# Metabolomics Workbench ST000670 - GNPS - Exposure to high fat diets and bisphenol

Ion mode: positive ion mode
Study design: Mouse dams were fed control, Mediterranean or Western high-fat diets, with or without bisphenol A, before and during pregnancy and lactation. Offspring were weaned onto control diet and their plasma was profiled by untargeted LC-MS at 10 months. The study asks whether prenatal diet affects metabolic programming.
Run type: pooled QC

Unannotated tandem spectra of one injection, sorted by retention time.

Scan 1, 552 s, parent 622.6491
productMz: [268.2987, 279.0918, 286.3118, 301.1384, 321.2751, 325.3060, 354.3727, 369.3515, 396.2621, 413.2661, 604.6349, 605.6234, 620.6830, 622.6456]
int: [21, 3, 4, 4, 2, 2, 4, 2, 3, 74, 22, 1, 2, 100]

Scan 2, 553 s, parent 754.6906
productMz: [88.1125, 149.1329, 265.2538, 369.3513, 411.3451, 437.3603, 439.3775, 465.3919, 467.4095, 481.3640, 493.4212, 495.4478, 521.4542, 523.4690, 549.4873, 551.5040, 577.5163, 689.5601, 710.6275, 754.6861]
int: [19, 2, 3, 14, 58, 34, 32, 36, 15, 2, 69, 4, 55, 10, 35, 9, 13, 2, 100, 54]

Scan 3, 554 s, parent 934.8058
productMz: [259.2053, 277.2165, 533.4180, 575.5022, 577.5106, 579.5231, 589.4791, 597.4863, 599.5024, 601.5160, 603.5300, 605.5512, 613.4667, 613.4883, 614.4886, 615.4950, 616.5053, 617.5132, 623.5015, 661.4827, 775.6449, 861.7317, 869.7137, 879.7385, 881.7643, 886.7524, 897.7307, 899.7700, 914.7706, 917.7197, 934.8057]
int: [3, 2, 2, 12, 4, 2, 3, 17, 8, 6, 11, 10, 2, 3, 2, 15, 3, 11, 4, 2, 4, 5, 3, 100, 3, 2, 4, 12, 56, 16, 87]

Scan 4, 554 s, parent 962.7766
productMz: [309.2210, 339.2905, 493.3863, 495.4041, 575.5024, 579.5229, 597.4803, 599.5062, 601.5183, 605.5503, 615.4968, 617.5130, 623.5007, 625.5161, 627.5305, 637.4887, 643.5206, 645.4873, 647.4959, 661.4881, 775.6434, 869.7327, 879.7405, 881.7570, 899.7676, 914.7234, 914.7670, 917.7176, 917.7713, 927.7385, 934.6403, 934.7185, 934.8042, 935.7309, 945.7538, 962.7644]
int: [2, 2, 1, 1, 3, 1, 2, 3, 15, 6, 7, 5, 3, 5, 1, 2, 1, 3, 2, 2, 3, 1, 10, 1, 6, 1, 5, 4, 1, 30, 1, 15, 25, 1, 3, 100]

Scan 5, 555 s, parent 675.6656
productMz: [360.3508, 638.5800, 640.6244, 641.6868, 641.9100, 642.0696, 642.1073, 642.2783, 642.4752, 642.6646, 642.8759, 658.6379, 675.6622]
int: [43, 3, 100, 6, 4, 3, 3, 11, 6, 4, 2, 5, 11]

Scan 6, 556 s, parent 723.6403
productMz: [59.0624, 319.2217, 320.2260, 369.3503, 370.3537, 663.4470, 671.5657, 680.6167, 687.5635, 688.5693, 723.6346]
int: [9, 4, 2, 35, 4, 2, 6, 5, 17, 100, 41]

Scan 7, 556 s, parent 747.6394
productMz: [59.0629, 183.1737, 263.2375, 437.3612, 439.3765, 463.3770, 465.3908, 491.4076, 493.4241, 519.4376, 521.4546, 523.4676, 524.4743, 547.4678, 575.5005, 681.6254, 736.6384, 747.6348]
int: [16, 2, 3, 9, 68, 7, 8, 23, 2, 99, 2, 3, 8, 22, 12, 2, 40, 100]

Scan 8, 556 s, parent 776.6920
productMz: [88.0785, 88.1129, 184.0733, 439.3749, 474.3647, 491.4108, 501.3948, 519.4399, 523.4683, 523.4970, 524.4746, 547.4728, 575.4917, 575.5065, 577.5135, 640.6276, 675.6583, 736.6371, 747.6342, 747.7210, 759.6404, 774.2150, 776.6842]
int: [2, 27, 2, 11, 2, 3, 2, 17, 4, 2, 11, 6, 2, 2, 4, 8, 2, 13, 78, 2, 2, 2, 100]

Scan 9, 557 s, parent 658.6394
productMz: [360.3511, 369.3510, 640.6260, 647.5731]
int: [13, 4, 100, 26]

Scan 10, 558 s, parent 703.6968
productMz: [184.0732, 360.3503, 367.3318, 369.3505, 370.3542, 383.3311, 384.3320, 640.6264, 646.6540, 647.5724, 664.4548, 664.6445, 685.5369, 703.6954]
int: [3, 1, 1, 23, 1, 1, 1, 7, 1, 4, 1, 32, 1, 100]

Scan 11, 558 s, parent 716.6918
productMz: [59.0631, 343.2241, 369.3505, 370.3548, 411.3450, 412.3490, 437.3615, 438.3673, 578.5223, 711.5662, 716.6880]
int: [14, 8, 4, 2, 3, 3, 2, 3, 4, 100, 33]

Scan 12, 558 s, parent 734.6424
productMz: [147.1150, 163.1466, 175.1465, 184.0723, 243.2084, 247.2397, 259.2365, 303.2296, 313.2772, 325.2088, 343.2252, 367.3297, 369.3497, 370.3557, 412.3347, 413.3682, 437.3845, 438.3637, 438.3832, 440.3772, 551.5004, 575.4894, 578.5263, 648.5604, 671.5693, 699.6130, 711.5662, 711.6379, 716.4363, 716.5326, 716.5946, 716.6918, 717.5143, 717.6286, 732.3007, 734.6389]
int: [1, 1, 1, 3, 1, 1, 1, 1, 1, 1, 2, 2, 34, 1, 1, 1, 1, 2, 1, 1, 11, 1, 1, 1, 7, 1, 33, 6, 1, 1, 19, 33, 3, 1, 1, 100]

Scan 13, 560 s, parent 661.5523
productMz: [135.1180, 147.1158, 149.1323, 161.1330, 163.1477, 175.1472, 189.1628, 205.1924, 215.1808, 219.1749, 229.1933, 233.2269, 234.2446, 247.2406, 257.2295, 264.2684, 265.2723, 275.2050, 287.2754, 292.2968, 293.2102, 293.3051, 313.2887, 367.3414, 369.3514, 371.3582, 643.6369, 661.5499]
int: [5, 3, 3, 4, 2, 3, 2, 3, 4, 7, 2, 3, 2, 2, 3, 7, 2, 4, 3, 3, 22, 3, 3, 3, 100, 45, 9, 24]

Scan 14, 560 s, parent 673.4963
productMz: [147.1182, 161.1316, 166.1656, 175.1474, 201.1693, 205.1930, 215.1779, 217.1996, 219.2084, 233.2316, 243.2108, 259.2419, 264.2675, 273.2530, 285.2333, 287.2737, 292.2971, 293.2121, 293.2999, 303.2355, 304.2345, 305.2395, 358.3366, 367.3375, 368.3347, 369.3515, 370.3553, 371.3591, 638.6120, 639.6315, 643.6437, 661.3866, 661.5497, 661.6008, 661.6679, 673.5039]
int: [7, 6, 2, 3, 3, 2, 5, 4, 3, 3, 5, 3, 6, 3, 2, 3, 4, 11, 5, 2, 4, 5, 7, 6, 4, 100, 24, 31, 43, 2, 17, 5, 29, 4, 48, 5]

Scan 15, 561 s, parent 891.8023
productMz: [261.2213, 573.4858, 574.4901, 577.5168, 578.5225, 599.5037, 600.5067, 829.7263, 838.7332, 856.7458, 864.7542]
int: [5, 6, 9, 8, 13, 6, 14, 3, 6, 100, 4]

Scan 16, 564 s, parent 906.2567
productMz: [149.0455, 207.0325, 221.0852, 225.0435, 239.0958, 281.0518, 285.0101, 295.1038, 299.0626, 341.0187, 355.0706, 359.0290, 369.1222, 400.9846, 415.0368, 429.0885, 489.0545, 503.1070, 577.1242, 651.1428, 889.2295, 903.3470, 906.2527]
int: [1, 1, 5, 2, 3, 5, 1, 3, 6, 5, 27, 7, 1, 1, 3, 38, 2, 4, 2, 2, 4, 2, 100]

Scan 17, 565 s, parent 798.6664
productMz: [149.0226, 161.1325, 184.0732, 391.2828, 499.3745, 501.3914, 525.3921, 527.4078, 575.5017, 780.5529, 798.6580]
int: [1, 3, 1, 5, 1, 14, 17, 2, 55, 2, 100]

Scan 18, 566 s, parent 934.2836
productMz: [184.0732, 239.0946, 299.0598, 300.0611, 355.0705, 356.0689, 357.0678, 358.0690, 359.0279, 360.0280, 361.0251, 429.0867, 430.0880, 431.0842, 432.0856, 575.4993, 909.2546, 909.7213, 934.2845]
int: [1, 1, 2, 1, 3, 3, 4, 2, 2, 2, 2, 4, 5, 5, 3, 1, 62, 8, 100]

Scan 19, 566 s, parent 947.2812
productMz: [59.0627, 909.2535, 933.7433, 934.2844, 934.7468, 934.8101, 947.2822]
int: [5, 1, 1, 10, 3, 3, 100]

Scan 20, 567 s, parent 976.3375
productMz: [88.1127, 657.4846, 894.7256, 946.7515, 946.8304, 947.2801, 947.7559, 976.3321]
int: [6, 2, 4, 18, 3, 99, 100, 22]

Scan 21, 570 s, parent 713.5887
productMz: [183.1737, 369.3498, 411.3460, 412.3484, 439.3764, 440.3802, 467.4073, 468.4114, 495.4384, 496.4426, 523.4687, 524.4725, 551.5007, 552.5031]
int: [2, 2, 2, 3, 43, 71, 26, 52, 40, 100, 9, 29, 3, 9]

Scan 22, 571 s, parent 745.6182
productMz: [59.0627, 183.1729, 184.0736, 211.2049, 345.2354, 411.3503, 412.3498, 439.3755, 440.3802, 467.4068, 468.4112, 495.4376, 496.4418, 523.4665, 524.4720, 544.4471, 551.5003, 552.5029, 713.5781, 713.6426, 743.2358, 745.6183]
int: [1, 1, 1, 1, 1, 1, 1, 10, 15, 7, 13, 10, 27, 3, 8, 1, 1, 3, 5, 18, 1, 100]

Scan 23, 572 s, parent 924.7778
productMz: [184.0746, 519.4356, 543.4367, 545.4556, 549.4902, 551.5001, 565.4790, 567.4395, 569.4557, 571.4753, 577.5131, 591.4932, 593.5032, 597.4842, 599.4961, 619.5213, 642.5089, 847.6918, 847.7348, 864.5635, 864.7009, 864.7524, 907.7554, 924.7639]
int: [1, 1, 1, 2, 1, 3, 8, 1, 1, 1, 5, 12, 1, 1, 1, 1, 1, 1, 1, 1, 14, 14, 3, 100]

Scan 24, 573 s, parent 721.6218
productMz: [59.0632, 439.3775, 495.4357, 580.5356, 712.6446, 717.5966, 721.6203]
int: [11, 4, 4, 2, 4, 100, 96]

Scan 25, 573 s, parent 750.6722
productMz: [88.1134, 183.1740, 265.2522, 439.3762, 451.3769, 465.3916, 467.4067, 477.3916, 479.4092, 493.4220, 495.4394, 521.4535, 523.4693, 549.4846, 577.5150, 738.6524, 750.6705]
int: [18, 2, 1, 35, 2, 24, 11, 2, 1, 17, 5, 50, 1, 26, 14, 8, 100]

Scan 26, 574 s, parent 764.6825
productMz: [102.1286, 263.2376, 465.3933, 467.4099, 491.4091, 493.4244, 519.4407, 521.4561, 547.4713, 549.4875, 575.5020, 603.5303, 747.6444, 750.6697, 762.2291, 764.6746]
int: [1, 1, 15, 17, 4, 17, 19, 10, 28, 2, 9, 1, 1, 6, 1, 100]

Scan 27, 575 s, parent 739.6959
productMz: [369.3505, 438.3653, 439.3771, 440.3811, 465.3922, 466.3970, 467.4077, 468.4108, 493.4238, 494.4276, 495.4366, 496.4420, 521.4548, 522.4592, 523.4700, 524.4734, 549.4866, 550.4899, 552.5057, 577.5174, 578.5219, 656.5908, 722.6359, 737.2989]
int: [17, 3, 65, 100, 57, 94, 13, 22, 19, 38, 4, 9, 30, 90, 4, 9, 14, 46, 11, 14, 62, 3, 5, 4]

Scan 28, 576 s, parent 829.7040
productMz: [184.0723, 551.4940, 577.5259, 744.6133, 779.6757, 808.5792, 808.6520, 808.7258, 812.6119, 812.7313, 827.0079, 829.7032]
int: [16, 4, 7, 4, 2, 15, 10, 14, 100, 2, 2, 64]

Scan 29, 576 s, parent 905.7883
productMz: [59.0628, 88.1133, 184.0732, 239.0967, 285.2194, 299.0623, 355.0695, 359.0272, 429.0844, 532.4390, 534.4583, 547.4678, 577.5189, 602.5270, 603.5368, 618.5195, 623.5095, 633.5224, 743.6084, 744.6152, 808.5781, 808.6434, 808.6921, 808.7460, 812.6166, 812.6639, 829.5504, 829.5909, 829.6367, 829.7026, 829.7758, 845.6132, 846.6171, 888.7593, 902.8177, 905.7803]
int: [2, 1, 2, 1, 1, 1, 2, 1, 3, 1, 1, 1, 2, 1, 2, 1, 1, 1, 1, 1, 2, 1, 1, 1, 7, 3, 1, 1, 1, 14, 1, 9, 1, 1, 1, 100]

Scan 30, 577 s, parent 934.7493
productMz: [88.1126, 243.2079, 261.2213, 337.2725, 339.2878, 341.3033, 573.4860, 599.4980, 601.5153, 603.5316, 604.5292, 605.5440, 607.5629, 613.4771, 615.4982, 617.5132, 618.5140, 619.5171, 620.5273, 621.4861, 621.5308, 623.5018, 625.5145, 627.5326, 633.5054, 647.5018, 649.5226, 770.6308, 865.7595, 883.7684, 899.7722, 901.7676, 917.7219, 918.8037, 934.7488]
int: [3, 1, 4, 2, 4, 1, 1, 17, 13, 8, 2, 14, 3, 3, 2, 3, 5, 8, 2, 1, 1, 26, 13, 2, 6, 2, 2, 2, 5, 57, 2, 2, 13, 60, 100]

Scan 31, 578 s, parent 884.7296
productMz: [549.4883, 573.4852, 575.5009, 577.5148, 599.5021, 600.4998, 601.5151, 611.4644, 625.5143, 845.6603, 867.7022, 884.7399]
int: [2, 15, 29, 2, 2, 2, 2, 2, 2, 66, 10, 100]

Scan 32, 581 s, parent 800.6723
productMz: [501.3905, 527.4058, 577.5167, 795.6454, 800.6731]
int: [3, 4, 11, 100, 24]

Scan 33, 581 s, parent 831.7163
productMz: [59.0628, 184.0729, 501.3915, 527.4089, 577.5168, 623.4907, 625.5187, 795.6447, 800.5775, 800.6673, 800.7565, 829.0322, 831.7129]
int: [15, 3, 9, 12, 37, 2, 2, 80, 2, 57, 3, 2, 100]

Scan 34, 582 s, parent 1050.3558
productMz: [88.1131, 617.5165, 916.7430, 1021.3015, 1021.7513, 1050.3469]
int: [13, 2, 15, 100, 5, 23]

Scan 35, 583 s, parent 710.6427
productMz: [147.1170, 165.0891, 175.1519, 201.1637, 277.2214, 279.2318, 295.2240, 297.2397, 313.2483, 339.2935, 369.3511, 370.3544, 371.3571, 395.3631, 411.3555, 413.3786, 648.5486, 648.5917, 665.3896, 665.4424, 665.5833, 665.6707, 665.6924, 665.7447, 693.6137, 710.6401]
int: [2, 1, 2, 2, 2, 1, 4, 3, 2, 1, 25, 6, 7, 6, 2, 9, 2, 2, 3, 2, 10, 2, 11, 1, 3, 100]

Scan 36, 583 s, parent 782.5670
productMz: [184.0727, 710.6386, 757.6276, 782.5644]
int: [23, 5, 80, 100]

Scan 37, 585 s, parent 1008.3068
productMz: [491.3700, 575.5017, 601.5174, 603.5330, 605.5479, 619.5195, 620.5236, 621.5358, 764.6334, 867.7722, 871.6784, 885.7883, 903.7789, 920.6057, 920.7610, 920.8189, 921.6956, 921.7657, 923.6861, 963.7288, 1008.3045]
int: [3, 7, 28, 54, 27, 2, 4, 5, 3, 6, 4, 33, 6, 3, 100, 45, 19, 2, 2, 2, 32]

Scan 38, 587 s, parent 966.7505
productMz: [311.2359, 597.7855, 603.5341, 605.5466, 618.5229, 621.4843, 645.4861, 647.5023, 649.5172, 665.5031, 667.5214, 669.4914, 671.5108, 695.5015, 883.6890, 897.6947, 900.6238, 900.7324, 900.8480, 901.2316, 931.7736, 949.7235, 949.7783, 966.7477]
int: [1, 1, 2, 2, 1, 11, 3, 3, 1, 1, 1, 1, 1, 1, 1, 7, 2, 35, 1, 3, 3, 2, 4, 100]

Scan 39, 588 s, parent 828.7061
productMz: [184.0729, 264.2690, 479.4075, 481.4229, 491.4102, 493.4210, 495.4359, 505.4238, 507.4404, 509.4559, 519.4374, 521.4568, 522.5220, 530.5267, 533.4574, 535.4738, 546.5236, 549.4883, 555.4387, 561.4872, 563.5045, 569.4521, 571.4727, 573.4833, 575.5001, 577.5175, 583.4698, 589.5172, 603.5331, 743.6168, 746.6306, 778.6892, 778.7498, 810.7619, 811.6802, 828.7024]
int: [2, 2, 7, 11, 2, 2, 2, 7, 7, 6, 6, 6, 2, 2, 3, 2, 2, 3, 2, 11, 3, 3, 3, 3, 6, 6, 2, 5, 2, 4, 10, 43, 3, 8, 4, 100]

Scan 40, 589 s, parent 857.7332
productMz: [59.0627, 184.0728, 243.2092, 261.2205, 263.2363, 337.2709, 519.4420, 543.4377, 545.4553, 547.4700, 549.4849, 569.4539, 571.4700, 573.4866, 575.4991, 597.4873, 599.5022, 601.5153, 602.5200, 625.5204, 772.6433, 807.6835, 825.6957, 840.7050, 842.7195, 857.7283]
int: [5, 2, 1, 2, 1, 2, 1, 4, 37, 44, 1, 2, 11, 4, 2, 33, 10, 4, 3, 1, 2, 3, 9, 2, 10, 100]
